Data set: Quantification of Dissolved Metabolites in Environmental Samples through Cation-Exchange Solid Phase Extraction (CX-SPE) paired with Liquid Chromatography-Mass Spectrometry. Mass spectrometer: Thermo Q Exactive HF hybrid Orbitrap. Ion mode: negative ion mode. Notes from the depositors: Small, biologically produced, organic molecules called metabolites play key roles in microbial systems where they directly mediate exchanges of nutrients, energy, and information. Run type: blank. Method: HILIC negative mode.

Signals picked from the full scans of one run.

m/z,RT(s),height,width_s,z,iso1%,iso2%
76.987,5,2.5e7,5,1,1,1
95.951,5,3.2e5,4,-,-,-
210.059,6,1.4e7,4,1,10,-
73.016,6,4.6e6,4,-,-,-
96.959,6,3.5e6,6,-,-,-
226.054,6,2.0e6,4,1,11,3
90.009,6,2.0e6,3,-,-,-
182.028,6,1.5e6,4,1,11,-
74.024,6,1.4e6,4,-,-,-
65.997,6,1.2e6,3,-,-,-
109.040,6,1.2e6,5,-,-,-
122.035,6,1.1e6,3,-,-,-
134.035,6,1.1e6,3,-,-,-
89.013,6,9.2e5,3,-,-,-
99.925,6,9.0e5,5,-,-,-
131.035,6,7.7e5,11,-,-,-
119.024,6,7.3e5,3,-,-,-
115.920,6,6.7e5,5,-,-,-
120.019,6,4.8e5,3,-,-,-
107.024,6,4.8e5,3,-,-,-
69.008,6,4.8e5,4,-,-,-
95.024,6,4.5e5,23,-,-,-
123.019,6,3.9e5,3,-,-,-
137.035,6,3.6e5,4,-,-,-
111.019,6,2.5e5,10,-,-,-
96.008,6,2.5e5,21,-,-,-
61.987,8,1.4e7,5,-,-,-
85.998,8,1.0e7,3,-,-,-
135.944,8,2.7e6,4,-,-,-
137.940,8,1.0e6,4,-,-,-
66.009,8,1.0e6,4,-,-,-
94.992,8,6.0e5,15,-,-,-
117.928,8,5.3e5,9,-,-,-
116.928,8,4.4e6,8,-,-,-
80.964,8,1.8e6,13,-,-,-
134.894,8,1.0e6,8,-,-,-
75.008,8,6.5e5,141,-,-,-
194.906,8,5.7e5,9,-,-,-
88.003,8,5.3e5,9,-,-,-
98.024,8,2.7e5,53,-,-,-
107.035,9,1.5e6,14,1,5,-
132.056,9,9.9e5,20,1,7,5
120.056,9,8.6e5,21,-,-,-
105.045,9,6.3e5,23,-,-,-
121.051,9,5.3e5,18,-,-,-
133.051,9,4.5e5,18,1,10,-
147.067,9,3.3e5,18,-,-,-
92.024,11,7.4e5,9,1,5,-
73.028,11,2.8e5,181,-,-,-
106.040,12,9.8e6,20,1,5,-
65.013,12,1.6e6,17,1,3,-
68.013,12,6.0e5,19,-,-,-
99.019,12,2.9e5,25,-,-,-
81.045,13,5.5e5,68,-,-,-
61.017,13,3.2e5,12,-,-,-
96.959,14,8.4e5,24,-,-,-
87.044,15,3.5e5,14,-,-,-
96.976,16,3.0e5,16,-,-,-
124.051,17,3.8e5,17,-,-,-
82.040,19,1.2e6,22,-,-,-
61.987,23,2.7e6,15,-,-,-
86.024,27,4.8e5,94,-,-,-
109.040,34,1.4e6,9,-,-,-
91.029,34,1.3e6,9,-,-,-
92.024,34,8.3e5,6,-,-,-
145.051,34,6.9e5,5,-,-,-
110.035,34,4.7e5,8,-,-,-
66.009,34,3.7e5,5,-,-,-
124.051,34,3.1e5,19,-,-,-
186.078,34,3.1e5,5,-,-,-
159.067,34,3.0e5,6,-,-,-
122.035,34,2.9e5,6,-,-,-
61.987,35,2.4e6,6,-,-,-
61.000,35,3.6e5,19,-,-,-
61.001,40,3.1e5,34,-,-,-
139.006,50,3.6e5,87,-,-,-
114.935,52,3.7e5,88,-,-,-
214.081,52,2.5e5,8,-,-,-
61.001,57,2.7e5,9,-,-,-
96.976,61,3.4e5,66,-,-,-
61.987,71,2.4e6,33,-,-,-
109.040,73,1.1e6,25,-,-,-
66.009,74,2.9e5,11,-,-,-
311.169,78,4.3e5,9,1,19,-
325.185,78,2.6e5,68,1,22,-
251.096,82,1.3e6,6,1,10,3
199.170,84,5.6e5,123,1,14,-
171.138,88,7.0e5,9,1,16,-
334.875,88,2.7e5,7,-,-,-
157.123,90,2.6e6,6,1,11,-
80.916,90,6.2e5,6,-,-,-
384.791,90,3.4e5,6,-,-,-
386.789,90,2.8e5,6,-,-,-
256.965,90,2.5e5,6,-,-,-
186.078,92,2.7e5,9,-,-,-
80.916,93,8.6e5,6,-,-,-
78.918,93,6.8e5,9,-,-,-
306.880,94,2.8e6,7,1,9,47
304.882,94,1.4e6,7,1,10,-
61.987,95,2.7e6,26,-,-,-
